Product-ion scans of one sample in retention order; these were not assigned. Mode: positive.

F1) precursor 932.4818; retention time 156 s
m/e: 637.304, 654.329, 581.238, 932.482
Abundance: 1.000, 0.443, 0.118, 0.102

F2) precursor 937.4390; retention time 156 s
m/e: 937.432, 659.286, 301.140, 637.295
Abundance: 1.000, 0.894, 0.379, 0.038

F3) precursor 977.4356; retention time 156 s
m/e: 659.285, 977.433, 660.292
Abundance: 1.000, 0.840, 0.074

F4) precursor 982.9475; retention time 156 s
m/e: 637.300, 675.255, 982.940, 654.334, 581.248, 638.301, 676.263
Abundance: 1.000, 0.981, 0.518, 0.224, 0.098, 0.082, 0.057

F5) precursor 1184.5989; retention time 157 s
m/e: 531.273, 1184.602, 548.294, 637.303, 397.197
Abundance: 1.000, 0.429, 0.124, 0.055, 0.052

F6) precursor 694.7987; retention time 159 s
m/e: 637.304, 694.802, 59.063, 686.291, 579.534, 581.243, 656.279, 693.148, 525.187, 654.328, 658.262
Abundance: 1.000, 0.890, 0.460, 0.420, 0.390, 0.379, 0.355, 0.071, 0.056, 0.054, 0.036

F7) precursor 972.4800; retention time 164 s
m/e: 637.305, 654.328, 972.478, 581.242, 638.310
Abundance: 1.000, 0.299, 0.245, 0.139, 0.074

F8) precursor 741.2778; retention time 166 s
m/e: 659.287, 553.261, 724.506, 655.304, 681.231, 681.178
Abundance: 1.000, 0.069, 0.057, 0.051, 0.035, 0.031

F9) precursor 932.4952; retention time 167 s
m/e: 637.304, 654.328, 932.483, 581.244
Abundance: 1.000, 0.470, 0.123, 0.112

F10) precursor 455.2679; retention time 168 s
m/e: 321.210, 455.269, 395.244, 414.269
Abundance: 1.000, 0.851, 0.198, 0.042

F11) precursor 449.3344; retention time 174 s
m/e: 59.063, 348.237, 414.334, 432.234, 368.356
Abundance: 1.000, 0.567, 0.141, 0.108, 0.067

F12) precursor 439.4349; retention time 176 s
m/e: 439.438, 305.240, 296.296, 422.406, 383.148, 379.143, 379.263, 175.043, 59.064, 422.275, 398.291, 157.031, 240.150, 251.161
Abundance: 1.000, 0.284, 0.238, 0.139, 0.105, 0.104, 0.083, 0.076, 0.058, 0.044, 0.043, 0.036, 0.033, 0.023

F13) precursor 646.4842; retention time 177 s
m/e: 646.480, 505.392, 341.309, 395.319, 239.131, 433.223, 183.108, 586.295, 102.128
Abundance: 1.000, 0.585, 0.094, 0.067, 0.062, 0.049, 0.027, 0.024, 0.020

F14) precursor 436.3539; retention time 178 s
m/e: 377.125, 261.045, 401.347, 377.143, 149.026, 419.333, 401.320, 353.191, 419.366, 335.216, 74.100, 391.280, 195.123, 353.151
Abundance: 1.000, 0.492, 0.429, 0.300, 0.262, 0.244, 0.238, 0.224, 0.219, 0.218, 0.205, 0.188, 0.180, 0.179

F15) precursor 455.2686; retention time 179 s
m/e: 321.210, 455.267, 395.251, 414.267
Abundance: 1.000, 0.763, 0.373, 0.113

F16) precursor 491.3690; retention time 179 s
m/e: 474.303, 491.370, 482.856, 321.214, 59.061, 348.328, 482.869, 455.267, 418.232, 381.167, 362.183, 474.351, 101.073, 418.171
Abundance: 1.000, 0.453, 0.362, 0.258, 0.251, 0.212, 0.181, 0.176, 0.168, 0.161, 0.118, 0.090, 0.083, 0.042

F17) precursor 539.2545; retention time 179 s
m/e: 539.255, 159.079, 231.074, 483.195, 261.111, 479.264, 495.309, 481.264, 131.085, 175.020, 477.270, 522.349, 107.049, 483.167
Abundance: 1.000, 0.155, 0.073, 0.070, 0.059, 0.056, 0.055, 0.054, 0.047, 0.036, 0.030, 0.025, 0.024, 0.022

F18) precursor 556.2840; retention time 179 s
m/e: 539.258, 373.100, 357.067, 371.098, 159.081, 355.066, 539.144, 371.231, 223.066, 483.191, 372.105, 268.996, 268.001, 539.406
Abundance: 1.000, 0.383, 0.239, 0.142, 0.125, 0.107, 0.102, 0.096, 0.084, 0.083, 0.071, 0.059, 0.057, 0.050

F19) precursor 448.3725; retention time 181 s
m/e: 413.342, 385.345, 367.336, 413.293, 219.135, 439.816, 431.297, 431.362, 413.252, 413.314, 161.132, 395.331, 88.111, 133.101
Abundance: 1.000, 0.891, 0.477, 0.132, 0.096, 0.091, 0.090, 0.090, 0.088, 0.066, 0.055, 0.043, 0.041, 0.037

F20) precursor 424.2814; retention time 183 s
m/e: 424.279, 237.148, 266.150, 323.228, 407.329, 422.267, 239.147, 222.122, 149.024, 96.995, 348.261, 126.033, 133.084, 363.941
Abundance: 1.000, 0.292, 0.136, 0.116, 0.103, 0.083, 0.075, 0.041, 0.034, 0.032, 0.026, 0.021, 0.019, 0.018

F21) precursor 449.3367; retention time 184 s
m/e: 449.338, 59.063, 414.344, 386.348, 368.338, 431.256, 127.081, 88.112, 105.068
Abundance: 1.000, 0.385, 0.116, 0.048, 0.047, 0.034, 0.018, 0.015, 0.012

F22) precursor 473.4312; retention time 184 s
m/e: 473.433, 88.113, 59.063, 88.075, 301.139, 195.063, 432.224, 455.320, 455.386
Abundance: 1.000, 0.666, 0.142, 0.039, 0.038, 0.027, 0.026, 0.020, 0.020

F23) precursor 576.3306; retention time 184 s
m/e: 531.273, 576.336, 119.084, 397.198, 279.156, 263.129, 206.086, 205.088, 307.126, 280.154, 411.172, 149.034, 307.111
Abundance: 1.000, 0.708, 0.333, 0.166, 0.125, 0.065, 0.057, 0.057, 0.044, 0.042, 0.040, 0.037, 0.031

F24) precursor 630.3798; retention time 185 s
m/e: 630.381, 531.262, 397.186, 100.113, 533.011, 220.184, 397.213, 119.083
Abundance: 1.000, 0.701, 0.108, 0.066, 0.063, 0.040, 0.027, 0.022

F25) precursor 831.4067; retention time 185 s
m/e: 553.257, 831.405, 301.142, 813.534
Abundance: 1.000, 0.262, 0.123, 0.079

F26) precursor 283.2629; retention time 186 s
m/e: 283.267, 265.248, 247.247, 114.962, 196.140, 135.119, 149.130, 69.077, 247.236, 57.072, 107.089, 95.090, 171.022, 67.058
Abundance: 1.000, 0.814, 0.417, 0.344, 0.272, 0.214, 0.185, 0.180, 0.165, 0.147, 0.134, 0.126, 0.113, 0.106

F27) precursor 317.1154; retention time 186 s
m/e: 317.114, 256.965, 196.947, 300.251, 88.113, 257.964, 256.875, 275.156
Abundance: 1.000, 0.151, 0.092, 0.033, 0.026, 0.023, 0.023, 0.016

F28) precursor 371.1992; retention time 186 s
m/e: 371.194, 59.063, 129.054, 241.167, 253.215, 88.116, 311.155, 311.191, 259.187
Abundance: 1.000, 0.944, 0.749, 0.466, 0.212, 0.188, 0.176, 0.118, 0.054

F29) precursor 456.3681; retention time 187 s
m/e: 257.124, 439.210, 438.338, 456.375, 421.385, 439.292, 107.029, 439.269, 414.267, 322.201, 421.348, 421.406, 415.251, 89.061
Abundance: 1.000, 0.989, 0.593, 0.490, 0.485, 0.396, 0.391, 0.297, 0.288, 0.254, 0.194, 0.194, 0.192, 0.178

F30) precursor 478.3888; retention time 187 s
m/e: 478.385, 88.114, 461.334, 437.262, 167.997
Abundance: 1.000, 0.822, 0.046, 0.045, 0.042

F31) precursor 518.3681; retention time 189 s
m/e: 518.367, 381.295, 159.066, 441.323, 483.357, 501.335, 501.366, 458.253, 458.220, 313.275, 501.275, 367.290, 399.279, 327.292
Abundance: 1.000, 0.747, 0.498, 0.461, 0.259, 0.169, 0.132, 0.130, 0.110, 0.107, 0.074, 0.053, 0.051, 0.050

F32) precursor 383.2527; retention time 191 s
m/e: 323.225, 383.254, 301.139, 365.319, 291.268
Abundance: 1.000, 0.648, 0.334, 0.052, 0.044

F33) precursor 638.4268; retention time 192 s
m/e: 638.426, 59.063, 582.245, 526.180, 581.247, 603.536, 578.374, 621.316, 339.297, 621.294, 603.374, 469.112, 636.406, 582.287
Abundance: 1.000, 0.126, 0.066, 0.025, 0.019, 0.018, 0.012, 0.012, 0.009, 0.009, 0.007, 0.006, 0.006, 0.005

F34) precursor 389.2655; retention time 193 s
m/e: 329.245, 389.270, 307.251, 372.316, 372.230
Abundance: 1.000, 0.101, 0.083, 0.053, 0.035

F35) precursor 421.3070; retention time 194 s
m/e: 339.205, 59.064, 338.200, 309.207, 380.233, 403.350, 386.338, 403.370, 231.016, 361.154, 326.033, 265.166, 358.313, 81.075
Abundance: 1.000, 0.635, 0.484, 0.432, 0.419, 0.329, 0.221, 0.165, 0.156, 0.136, 0.111, 0.100, 0.078, 0.074

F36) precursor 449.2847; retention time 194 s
m/e: 367.280, 59.062, 389.254, 449.283, 408.341, 307.255, 104.992, 393.058, 315.223, 431.341
Abundance: 1.000, 0.642, 0.323, 0.293, 0.090, 0.082, 0.074, 0.063, 0.057, 0.050

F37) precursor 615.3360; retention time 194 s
m/e: 615.340, 331.249, 422.790, 337.135, 177.102, 555.312, 497.265, 497.285, 441.230, 254.059
Abundance: 1.000, 0.027, 0.023, 0.021, 0.020, 0.018, 0.017, 0.008, 0.008, 0.006

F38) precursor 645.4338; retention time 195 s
m/e: 301.140, 645.425, 367.288, 585.388, 585.399, 177.090, 301.071, 178.097, 460.275, 367.266, 628.464
Abundance: 1.000, 0.170, 0.150, 0.138, 0.103, 0.081, 0.065, 0.043, 0.039, 0.035, 0.030

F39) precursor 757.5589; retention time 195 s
m/e: 413.265, 721.495, 367.283, 621.485, 697.511, 697.390, 698.387, 697.423, 695.521, 645.330
Abundance: 1.000, 0.338, 0.102, 0.082, 0.076, 0.049, 0.043, 0.032, 0.032, 0.031

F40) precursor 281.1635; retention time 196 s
m/e: 151.028, 150.027, 149.023, 281.167, 207.092, 206.087, 122.031, 121.028, 123.033, 205.086
Abundance: 1.000, 0.806, 0.508, 0.268, 0.170, 0.067, 0.049, 0.049, 0.035, 0.034

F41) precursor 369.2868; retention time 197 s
m/e: 369.289, 324.325, 352.283, 109.101, 243.179
Abundance: 1.000, 0.759, 0.037, 0.025, 0.024

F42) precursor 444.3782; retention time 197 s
m/e: 444.381, 59.063, 324.229, 323.224, 384.254
Abundance: 1.000, 0.399, 0.122, 0.044, 0.022

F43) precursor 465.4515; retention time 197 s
m/e: 465.453, 322.310, 405.228, 323.225, 448.426, 383.247, 139.123, 364.254, 408.401
Abundance: 1.000, 0.165, 0.125, 0.069, 0.050, 0.017, 0.007, 0.006, 0.005

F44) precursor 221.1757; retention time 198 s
m/e: 162.124, 98.976, 59.063, 203.111, 83.000, 137.052, 161.091, 143.016, 143.059
Abundance: 1.000, 0.977, 0.755, 0.560, 0.537, 0.460, 0.249, 0.235, 0.235

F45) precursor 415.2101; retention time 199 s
m/e: 415.209, 119.087, 172.008, 398.304, 147.064, 303.136, 295.203, 142.085, 133.059, 59.063, 88.108
Abundance: 1.000, 0.471, 0.082, 0.062, 0.050, 0.036, 0.036, 0.025, 0.024, 0.024, 0.020

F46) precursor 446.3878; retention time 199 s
m/e: 446.383, 405.232, 59.064, 340.355, 326.258, 147.121, 405.360, 168.151, 88.110, 60.064, 342.010, 101.105, 132.044
Abundance: 1.000, 0.554, 0.250, 0.067, 0.066, 0.055, 0.055, 0.047, 0.047, 0.039, 0.034, 0.027, 0.021

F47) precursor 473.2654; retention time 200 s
m/e: 473.265, 88.112, 59.063, 413.279, 337.185, 413.258, 338.175, 456.345, 414.265, 88.074
Abundance: 1.000, 0.389, 0.139, 0.060, 0.050, 0.040, 0.036, 0.034, 0.016, 0.015

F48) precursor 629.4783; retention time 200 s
m/e: 588.236, 184.067, 569.274, 569.409, 413.254, 507.286, 569.296, 351.092, 351.110, 195.105, 345.235, 588.268, 569.186, 59.062
Abundance: 1.000, 0.795, 0.621, 0.621, 0.529, 0.489, 0.466, 0.366, 0.366, 0.364, 0.363, 0.316, 0.311, 0.300

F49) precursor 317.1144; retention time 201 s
m/e: 317.118, 256.965, 282.244, 234.125, 211.000, 98.975, 88.115, 299.210, 59.065, 81.075, 151.049, 161.140
Abundance: 1.000, 0.200, 0.049, 0.045, 0.021, 0.019, 0.018, 0.017, 0.015, 0.013, 0.012, 0.006

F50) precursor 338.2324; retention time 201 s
m/e: 59.063, 60.085, 255.146, 60.063, 149.021, 321.288, 280.096, 278.060, 117.059, 256.268
Abundance: 1.000, 0.202, 0.121, 0.106, 0.092, 0.068, 0.063, 0.063, 0.031, 0.030

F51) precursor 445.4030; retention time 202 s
m/e: 59.063, 385.279, 427.368, 221.110, 60.061, 324.222, 301.150, 165.092, 428.378, 362.132, 84.084
Abundance: 1.000, 0.158, 0.143, 0.137, 0.107, 0.083, 0.080, 0.059, 0.048, 0.044, 0.042

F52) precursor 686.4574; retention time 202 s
m/e: 408.295, 391.283, 279.157, 149.023, 686.451, 205.085, 167.035, 136.042, 279.097
Abundance: 1.000, 0.851, 0.307, 0.242, 0.220, 0.083, 0.061, 0.058, 0.050

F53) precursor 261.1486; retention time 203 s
m/e: 98.978, 201.058, 159.000, 99.977, 160.007, 129.052, 201.040, 54.991, 95.090, 159.028, 99.987, 88.113
Abundance: 1.000, 0.633, 0.563, 0.419, 0.283, 0.254, 0.238, 0.166, 0.163, 0.141, 0.112, 0.052

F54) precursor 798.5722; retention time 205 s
m/e: 408.291, 391.283, 149.023, 798.581, 136.043, 279.160, 167.035
Abundance: 1.000, 0.819, 0.130, 0.062, 0.058, 0.053, 0.041

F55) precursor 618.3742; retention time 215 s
m/e: 88.113, 531.301, 583.460, 455.340, 558.369, 558.395, 184.073, 583.399, 533.219, 277.150, 228.178, 345.183, 517.314, 498.301
Abundance: 1.000, 0.550, 0.453, 0.409, 0.342, 0.242, 0.231, 0.165, 0.157, 0.113, 0.103, 0.095, 0.078, 0.076

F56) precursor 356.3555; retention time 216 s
m/e: 338.343, 59.063, 321.309, 339.328, 298.312, 308.338, 88.111, 337.263, 161.097, 320.320, 339.296
Abundance: 1.000, 0.156, 0.087, 0.065, 0.061, 0.060, 0.059, 0.056, 0.051, 0.050, 0.037

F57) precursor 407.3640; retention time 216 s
m/e: 407.365, 390.272, 366.339, 129.100, 149.027, 159.115, 241.055, 59.067, 297.262, 150.022, 163.144, 301.136, 109.101, 201.157
Abundance: 1.000, 0.463, 0.190, 0.186, 0.130, 0.099, 0.088, 0.082, 0.074, 0.070, 0.054, 0.049, 0.045, 0.040

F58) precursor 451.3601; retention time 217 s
m/e: 59.064, 60.065, 301.141, 392.283, 433.391, 219.131, 393.311, 60.083, 255.165, 308.294, 433.382, 61.085, 74.099, 84.084
Abundance: 1.000, 0.428, 0.359, 0.358, 0.161, 0.153, 0.137, 0.127, 0.124, 0.091, 0.072, 0.054, 0.045, 0.032

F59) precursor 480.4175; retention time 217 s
m/e: 480.411, 88.111, 463.405, 427.349, 167.992, 89.115, 445.362, 463.385, 387.329, 445.387, 133.079, 315.233, 462.253, 445.338
Abundance: 1.000, 0.546, 0.407, 0.314, 0.267, 0.242, 0.167, 0.103, 0.094, 0.067, 0.060, 0.057, 0.051, 0.051

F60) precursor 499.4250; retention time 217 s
m/e: 499.427, 59.063, 413.267, 373.973, 345.946, 455.291, 464.382, 59.072, 381.308
Abundance: 1.000, 0.184, 0.114, 0.098, 0.083, 0.072, 0.036, 0.026, 0.022

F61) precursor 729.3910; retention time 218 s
m/e: 729.399, 59.064, 712.388, 712.457, 669.270, 339.336, 669.210, 413.264, 712.568, 670.480, 133.086, 184.070, 221.129, 656.366
Abundance: 1.000, 0.030, 0.028, 0.023, 0.016, 0.010, 0.009, 0.008, 0.008, 0.008, 0.008, 0.007, 0.006, 0.005

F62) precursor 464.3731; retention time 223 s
m/e: 447.286, 423.321, 74.098, 181.027, 88.112, 431.083
Abundance: 1.000, 0.265, 0.221, 0.080, 0.063, 0.038

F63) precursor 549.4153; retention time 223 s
m/e: 549.415, 489.259, 540.895, 532.276, 317.097, 317.110, 532.296, 89.060, 341.347, 377.123, 133.084, 177.109, 59.062, 353.217
Abundance: 1.000, 0.349, 0.180, 0.077, 0.077, 0.073, 0.055, 0.040, 0.038, 0.038, 0.035, 0.030, 0.027, 0.026

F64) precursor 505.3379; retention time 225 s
m/e: 505.340, 496.875, 59.064, 503.301, 89.060, 362.221, 177.110, 133.086, 488.366, 370.731, 115.091, 476.306, 309.199, 459.282
Abundance: 1.000, 0.993, 0.165, 0.122, 0.109, 0.102, 0.095, 0.086, 0.082, 0.069, 0.057, 0.052, 0.049, 0.043

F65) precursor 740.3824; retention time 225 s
m/e: 88.112, 240.232, 413.261, 599.498, 241.236, 522.257, 723.404, 696.318, 534.181, 304.102, 242.242, 350.336, 414.282, 339.301
Abundance: 1.000, 0.801, 0.618, 0.347, 0.330, 0.202, 0.191, 0.187, 0.164, 0.154, 0.138, 0.133, 0.108, 0.098

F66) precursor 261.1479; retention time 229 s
m/e: 98.975, 159.996, 140.001, 141.008, 226.135, 219.088, 160.036, 159.003, 201.031, 201.063, 141.044, 158.994, 220.091, 159.035
Abundance: 1.000, 0.351, 0.302, 0.279, 0.256, 0.226, 0.193, 0.179, 0.153, 0.145, 0.114, 0.107, 0.101, 0.064

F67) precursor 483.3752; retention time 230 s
m/e: 483.373, 474.868, 349.236, 133.085, 177.116, 466.355, 340.213, 423.271, 89.061, 442.307, 442.336, 466.421, 199.121, 423.295
Abundance: 1.000, 0.336, 0.290, 0.102, 0.063, 0.062, 0.056, 0.045, 0.045, 0.036, 0.026, 0.025, 0.020, 0.020

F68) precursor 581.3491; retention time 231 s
m/e: 302.144, 303.147, 301.139, 581.349, 564.395, 59.062, 521.242, 525.187, 191.147, 59.068, 494.356
Abundance: 1.000, 0.795, 0.529, 0.197, 0.188, 0.177, 0.106, 0.085, 0.074, 0.073, 0.036

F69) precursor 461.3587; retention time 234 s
m/e: 461.358, 71.063, 452.844, 318.191, 444.336, 426.380, 459.276, 89.061, 444.313, 133.084, 400.964, 417.167, 401.330, 341.347
Abundance: 1.000, 0.320, 0.281, 0.136, 0.104, 0.093, 0.074, 0.065, 0.059, 0.054, 0.052, 0.044, 0.039, 0.036

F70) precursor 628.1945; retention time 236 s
m/e: 371.100, 355.070, 628.194, 445.120, 223.064, 281.051, 267.000, 341.019, 429.089, 593.153, 297.082, 207.033, 389.111, 453.356
Abundance: 1.000, 0.877, 0.832, 0.315, 0.232, 0.200, 0.170, 0.166, 0.148, 0.078, 0.067, 0.061, 0.032, 0.031

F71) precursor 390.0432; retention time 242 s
m/e: 149.022, 373.327, 355.299, 167.035, 372.320, 279.161, 373.193, 330.162, 355.240, 355.273, 148.068, 129.051, 253.213, 101.063
Abundance: 1.000, 0.684, 0.445, 0.370, 0.341, 0.271, 0.171, 0.161, 0.111, 0.111, 0.072, 0.067, 0.047, 0.044

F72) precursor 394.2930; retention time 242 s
m/e: 151.028, 394.293, 150.026, 149.023, 152.030, 169.039, 282.168, 168.036, 281.163, 170.042, 167.034, 71.087, 280.161, 57.073
Abundance: 1.000, 0.856, 0.783, 0.634, 0.371, 0.162, 0.109, 0.104, 0.097, 0.056, 0.045, 0.041, 0.038, 0.035

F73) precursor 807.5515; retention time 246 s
m/e: 807.553, 415.272, 416.275, 414.269, 413.266, 417.278, 184.072, 789.559
Abundance: 1.000, 0.537, 0.435, 0.419, 0.178, 0.157, 0.020, 0.017

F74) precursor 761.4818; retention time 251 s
m/e: 761.488, 219.173, 184.073, 744.461, 743.536, 688.393, 179.106, 185.081
Abundance: 1.000, 0.523, 0.098, 0.079, 0.039, 0.035, 0.020, 0.019

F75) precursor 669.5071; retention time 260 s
m/e: 610.420, 486.426, 464.433, 279.086, 59.062, 146.981
Abundance: 1.000, 0.634, 0.070, 0.059, 0.043, 0.037

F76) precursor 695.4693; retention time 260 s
m/e: 219.173, 580.535, 678.474, 566.312, 622.377, 203.144, 416.266
Abundance: 1.000, 0.284, 0.120, 0.065, 0.044, 0.040, 0.033

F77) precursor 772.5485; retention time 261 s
m/e: 772.546, 754.536, 184.072, 631.504, 589.475, 770.079, 613.487, 382.375
Abundance: 1.000, 0.137, 0.109, 0.012, 0.008, 0.006, 0.006, 0.006

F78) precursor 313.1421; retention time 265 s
m/e: 149.023, 91.054, 313.146, 205.085, 254.151, 271.165, 296.190
Abundance: 1.000, 0.638, 0.374, 0.284, 0.058, 0.050, 0.042

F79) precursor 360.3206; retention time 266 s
m/e: 360.319, 163.078, 301.142, 343.151, 105.033, 301.161, 214.955, 325.128, 88.114, 343.313, 343.100, 275.196, 325.236, 277.116
Abundance: 1.000, 0.398, 0.147, 0.139, 0.081, 0.065, 0.052, 0.045, 0.043, 0.043, 0.033, 0.024, 0.019, 0.018

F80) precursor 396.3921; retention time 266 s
m/e: 396.396, 59.063, 118.122, 378.126, 366.388, 351.345, 182.137, 173.129
Abundance: 1.000, 0.779, 0.165, 0.088, 0.065, 0.043, 0.031, 0.030

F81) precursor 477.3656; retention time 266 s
m/e: 477.370, 59.063, 460.341, 86.072, 177.125, 163.150, 149.019
Abundance: 1.000, 0.268, 0.104, 0.052, 0.021, 0.014, 0.013

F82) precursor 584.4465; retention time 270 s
m/e: 584.455, 177.092, 441.312, 371.208, 549.489, 567.461, 414.271, 133.078, 156.082, 567.484, 165.095, 371.194, 133.057
Abundance: 1.000, 0.292, 0.141, 0.080, 0.058, 0.044, 0.025, 0.018, 0.015, 0.015, 0.012, 0.012, 0.011

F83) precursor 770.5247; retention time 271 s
m/e: 770.527, 587.456, 711.450, 184.075, 711.482, 752.499, 587.513, 752.561
Abundance: 1.000, 0.117, 0.103, 0.026, 0.017, 0.017, 0.008, 0.006

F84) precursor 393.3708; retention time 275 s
m/e: 149.023, 150.027, 151.028, 393.372, 168.037, 167.035, 280.162, 281.165, 109.101, 169.037, 71.088, 263.155, 57.073, 122.030
Abundance: 1.000, 0.949, 0.571, 0.275, 0.177, 0.166, 0.150, 0.133, 0.093, 0.092, 0.060, 0.055, 0.036, 0.034

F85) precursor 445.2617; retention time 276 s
m/e: 427.252, 428.381, 410.374, 179.003, 59.063, 427.357, 174.152, 247.058, 164.980, 427.316, 410.341, 194.995, 341.034, 301.141
Abundance: 1.000, 0.229, 0.202, 0.179, 0.096, 0.069, 0.066, 0.065, 0.053, 0.051, 0.050, 0.046, 0.046, 0.043

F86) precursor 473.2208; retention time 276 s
m/e: 417.160, 473.221, 361.095, 147.020, 305.034, 229.002, 361.193, 165.031, 147.117
Abundance: 1.000, 0.543, 0.122, 0.101, 0.044, 0.041, 0.036, 0.035, 0.035

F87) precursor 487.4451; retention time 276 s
m/e: 59.062, 427.247, 470.389, 97.077, 427.270, 209.082
Abundance: 1.000, 1.000, 0.612, 0.318, 0.167, 0.058

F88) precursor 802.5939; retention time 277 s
m/e: 802.588, 784.579, 184.073, 784.514, 643.518, 185.076, 800.018, 643.555, 366.174, 785.521, 601.516, 584.323, 744.531
Abundance: 1.000, 0.214, 0.120, 0.023, 0.017, 0.011, 0.010, 0.009, 0.008, 0.008, 0.007, 0.007, 0.007

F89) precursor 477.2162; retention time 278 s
m/e: 417.158, 335.176, 361.095, 279.114, 271.204, 59.063, 305.034, 477.220, 223.052, 215.143, 243.170
Abundance: 1.000, 0.386, 0.270, 0.201, 0.148, 0.119, 0.100, 0.098, 0.084, 0.068, 0.038

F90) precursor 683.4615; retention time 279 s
m/e: 623.315, 624.434, 500.445, 622.310, 567.247, 511.190, 59.062, 566.235, 643.278, 510.202, 454.096
Abundance: 1.000, 0.430, 0.324, 0.250, 0.092, 0.089, 0.089, 0.081, 0.050, 0.048, 0.035

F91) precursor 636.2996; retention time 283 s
m/e: 621.315, 495.428, 619.401, 184.070, 621.341, 565.245, 509.176, 337.146
Abundance: 1.000, 0.329, 0.322, 0.150, 0.092, 0.088, 0.083, 0.034

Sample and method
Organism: Homo sapiens
Time: 24 hours
Strain: HuH-7_Lok
Method: positive mode QTOF
Genotype: mock
Dose: 200 uM
Treatment: BSA-oleic acid
Material: cells
Medium: delipidated serum DMEM
Title: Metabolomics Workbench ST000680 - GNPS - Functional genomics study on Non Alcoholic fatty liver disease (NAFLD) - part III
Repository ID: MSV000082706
